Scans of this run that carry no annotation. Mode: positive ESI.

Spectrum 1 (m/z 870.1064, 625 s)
87.046 100
203.130 49
200.121 48
261.173 44
226.955 38
157.126 36
206.144 30
131.035 26
145.084 26
320.216 26
341.189 25
457.275 25
229.142 24
117.089 23
146.960 18
418.269 18
475.302 17
707.476 17

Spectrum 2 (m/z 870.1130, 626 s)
87.045 100
200.129 83
203.133 77
261.179 72
229.149 70
175.136 44
226.950 37
227.959 35
117.092 32
475.291 28
99.080 28
293.701 27
649.424 26
291.217 26
61.890 25
101.062 25
269.868 25
763.478 25

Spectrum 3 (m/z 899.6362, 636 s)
87.045 100
203.130 59
417.250 44
200.125 38
284.960 36
117.091 36
881.588 35
226.951 32
341.197 31
649.419 30
99.086 29
261.167 29
244.173 28
88.049 27
431.254 25
258.167 25
259.170 24
285.971 24

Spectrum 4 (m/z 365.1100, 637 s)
365.110 100
163.000 23
158.965 22
226.957 11
85.053 10
240.241 10
90.979 8
224.207 8
277.069 8
143.111 8
144.986 8
245.175 8
135.004 7
141.075 7
305.096 7
184.888 7
194.101 7
363.253 7

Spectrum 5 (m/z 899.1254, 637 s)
87.046 100
203.129 82
117.091 73
261.170 57
533.330 54
200.124 48
175.132 46
258.179 40
226.954 39
765.511 38
319.215 37
591.378 35
291.214 33
166.132 32
515.320 30
294.147 29
171.101 28
301.163 27

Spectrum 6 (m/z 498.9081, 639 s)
365.109 100
226.956 52
90.979 38
158.966 30
131.981 19
135.010 19
89.054 19
186.119 19
464.255 17
251.118 16
191.031 15
87.045 15
382.992 15
497.339 15
311.130 14
184.890 13
325.218 13
462.456 13

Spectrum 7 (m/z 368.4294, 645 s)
368.429 100
163.002 11
101.062 8
135.005 8
283.091 6
133.104 6
188.122 6
233.113 6
148.984 6
307.170 6
333.228 6
123.114 6
207.027 6
212.103 6
366.112 6
187.084 5
366.145 5
90.978 5

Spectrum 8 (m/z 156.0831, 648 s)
156.082 100
128.065 23
129.087 13
94.071 13
82.913 12
154.066 12
112.082 10
130.087 10
154.144 9
47.032 8
115.054 8
134.922 7
104.050 6

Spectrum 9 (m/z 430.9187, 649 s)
365.109 100
158.966 56
90.978 31
226.954 23
177.020 17
429.322 16
429.281 13
123.123 10
203.062 10
165.095 10
111.047 9
366.117 9
223.009 9
365.178 9
149.095 9
226.071 9
245.109 9
254.106 9

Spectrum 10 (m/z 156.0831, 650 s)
156.082 100
80.053 11
86.061 10
122.933 10
71.947 8
115.054 8
154.069 8
116.050 7
128.066 7
77.039 6
104.049 6

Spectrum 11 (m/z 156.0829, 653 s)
156.084 100
154.071 13
91.055 12
142.073 11
112.078 10
154.144 9
128.061 9
129.076 8
147.063 8
104.061 7
128.080 6
103.050 6

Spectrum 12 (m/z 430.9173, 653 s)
365.109 100
158.966 65
226.951 26
429.280 25
429.324 20
104.994 15
88.926 14
165.131 13
428.313 13
373.247 12
225.056 12
177.018 11
206.989 11
122.106 11
90.978 11
191.028 11
309.090 10
194.960 10

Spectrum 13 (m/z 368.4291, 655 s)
368.428 100
103.074 9
235.138 9
237.108 9
366.110 9
232.102 9
135.008 8
142.870 8
172.096 8
120.986 8
221.119 8
257.157 8
327.229 7
174.014 7
90.977 7
199.000 7
324.332 7
187.155 7

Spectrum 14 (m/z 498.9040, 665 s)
365.110 100
366.110 53
158.967 50
226.951 20
90.977 18
161.022 18
107.977 17
268.121 14
347.103 13
267.047 12
259.134 12
305.089 12
330.038 12
141.162 12
97.931 11
195.079 11
181.083 11
190.108 11

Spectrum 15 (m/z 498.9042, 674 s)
365.107 100
158.966 42
226.952 37
366.108 26
90.977 18
497.384 16
177.018 13
162.998 13
181.080 13
121.958 12
186.120 12
241.042 11
256.213 11
367.156 11
332.193 11
345.209 11
365.178 11
116.998 10

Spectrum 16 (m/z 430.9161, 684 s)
365.107 100
158.966 49
90.978 41
226.959 22
177.014 15
185.042 14
429.231 13
429.319 13
161.018 12
305.088 11
366.116 11
429.284 11
123.120 10
101.070 10
429.391 9
256.115 9
279.233 9
115.080 9

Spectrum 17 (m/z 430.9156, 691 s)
365.108 100
90.976 51
226.954 42
158.966 30
366.119 17
429.324 17
91.985 13
429.277 13
315.128 12
203.057 12
116.069 12
215.094 12
120.985 11
177.169 11
269.180 11
140.068 11
220.899 11
240.079 11

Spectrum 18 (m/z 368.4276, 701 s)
368.425 100
162.999 25
324.330 19
366.111 18
231.102 18
175.116 14
194.022 14
321.349 14
173.084 13
328.179 13
214.170 12
195.095 12
293.238 12
325.323 12
301.002 12
325.183 12
172.102 12
307.089 11

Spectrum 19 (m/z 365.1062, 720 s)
365.107 100
158.967 37
90.977 35
226.953 29
162.998 25
285.138 17
201.051 16
161.020 15
110.128 14
307.213 14
319.158 14
345.081 13
298.307 13
135.005 13
172.099 12
191.109 12
217.156 12
213.016 12

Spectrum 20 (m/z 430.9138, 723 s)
158.964 100
365.107 89
226.953 50
90.975 36
429.315 17
366.106 16
182.962 15
203.079 12
149.099 12
346.241 11
107.968 11
213.016 11
99.041 11
104.995 10
172.098 10
120.092 10
320.919 10
120.987 10

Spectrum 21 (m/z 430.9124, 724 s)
365.105 100
158.967 51
226.950 43
90.977 26
161.025 22
123.119 18
103.013 16
429.297 15
366.108 14
263.095 13
91.984 12
323.209 11
362.041 11
162.999 11
208.133 11
365.031 10
90.946 10
373.308 10

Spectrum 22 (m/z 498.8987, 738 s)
365.103 100
226.954 51
90.976 47
158.966 30
177.012 17
172.097 16
483.301 14
237.115 13
184.890 13
237.044 12
162.995 12
496.330 12
227.958 12
268.114 12
349.871 12
497.348 11
284.962 11
309.974 11

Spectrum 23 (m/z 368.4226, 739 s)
368.425 100
162.997 15
327.229 15
148.001 11
231.090 11
134.997 11
210.964 10
132.986 10
349.098 9
310.125 9
203.107 9
116.094 9
216.921 9
145.022 9
128.851 9
266.157 9
115.087 8
366.228 8

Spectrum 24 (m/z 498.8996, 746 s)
158.964 100
365.100 91
90.976 46
226.951 43
387.860 30
347.091 28
107.969 19
345.196 18
295.148 17
411.317 17
190.970 17
294.937 17
231.100 16
254.090 16
264.133 16
313.209 16
429.008 15
161.023 15

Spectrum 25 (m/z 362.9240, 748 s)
226.955 100
158.965 94
361.147 82
90.976 75
361.276 53
87.045 52
107.971 50
161.021 48
292.175 46
137.132 41
257.294 41
225.073 40
300.073 38
160.107 37
235.034 37
317.242 36
360.245 35
360.360 35

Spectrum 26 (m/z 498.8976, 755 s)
158.965 100
365.106 69
90.976 65
226.952 28
366.110 18
177.038 18
172.098 17
367.156 17
227.026 17
92.982 16
293.096 15
162.995 14
243.939 14
149.025 13
142.161 12
343.225 12
139.129 12
314.984 12

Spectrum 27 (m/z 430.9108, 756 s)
365.103 100
226.949 42
158.964 39
163.000 31
429.224 22
429.319 22
107.967 18
429.280 16
366.100 15
90.982 14
178.017 12
290.125 12
185.047 12
178.118 11
214.110 11
169.106 11
159.966 11
227.033 10

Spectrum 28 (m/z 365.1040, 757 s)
365.104 100
90.975 43
158.963 26
231.098 19
162.009 12
230.989 12
162.998 11
90.990 11
170.033 11
126.975 10
126.092 9
213.012 9
214.005 9
161.016 9
245.070 9
253.107 8
321.169 8
184.072 8

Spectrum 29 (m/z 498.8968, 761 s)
365.101 100
226.948 50
158.964 47
90.976 26
161.019 17
497.373 13
172.091 11
175.036 11
496.490 10
291.155 10
198.997 10
162.993 10
142.968 10
227.027 10
497.249 10
328.990 9
171.040 9
179.024 9

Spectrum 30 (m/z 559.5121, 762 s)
559.513 100
158.962 11
216.968 8
148.981 8
135.001 7
217.077 7
226.949 6
349.297 6
415.248 5
515.319 5
258.132 5
342.204 5
118.966 5
90.974 5
107.967 5
514.463 5
269.274 5
287.163 5

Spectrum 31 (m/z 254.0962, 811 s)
87.043 100
172.094 92
112.072 26
212.233 26
101.056 20
186.111 17
88.045 17
173.096 14
171.926 14
115.959 13
164.101 12
187.120 11
182.147 11
129.988 10
130.090 9
169.089 9
185.105 9
126.088 9

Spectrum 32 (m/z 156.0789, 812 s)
156.078 100
154.067 17
128.060 16
86.060 11
80.050 11
130.068 8
147.064 8
128.141 7
129.068 7
103.049 6
127.050 6
77.036 5
104.044 5

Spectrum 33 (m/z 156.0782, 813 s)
156.078 100
78.034 14
130.063 14
154.062 12
112.075 12
143.078 11
97.084 10
126.044 9
90.977 9
133.835 8
121.085 8
103.047 8
153.152 8
129.066 7
81.053 7
140.050 7
99.852 7
146.062 7

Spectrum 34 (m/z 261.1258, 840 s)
261.125 100
161.091 36
147.080 27
206.115 23
167.065 20
137.062 15
121.092 14
189.090 14
161.115 13
153.100 13
183.084 13
105.083 12
163.071 12
217.154 12
164.104 11
121.059 11
169.849 11
220.165 10

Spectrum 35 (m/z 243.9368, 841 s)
124.085 100
142.156 51
148.083 41
242.278 38
186.220 24
107.967 22
107.060 20
101.113 15
100.109 13
165.109 12
128.140 9
83.059 9
219.024 8
161.090 8
139.036 7
162.992 7
143.160 7
165.129 7

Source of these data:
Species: Homo sapiens
Acquired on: maXis
Method: RPLC positive mode, maXis impact HD
Material: breast milk
Title: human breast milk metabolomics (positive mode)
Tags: breast milk, prenatal, drugs
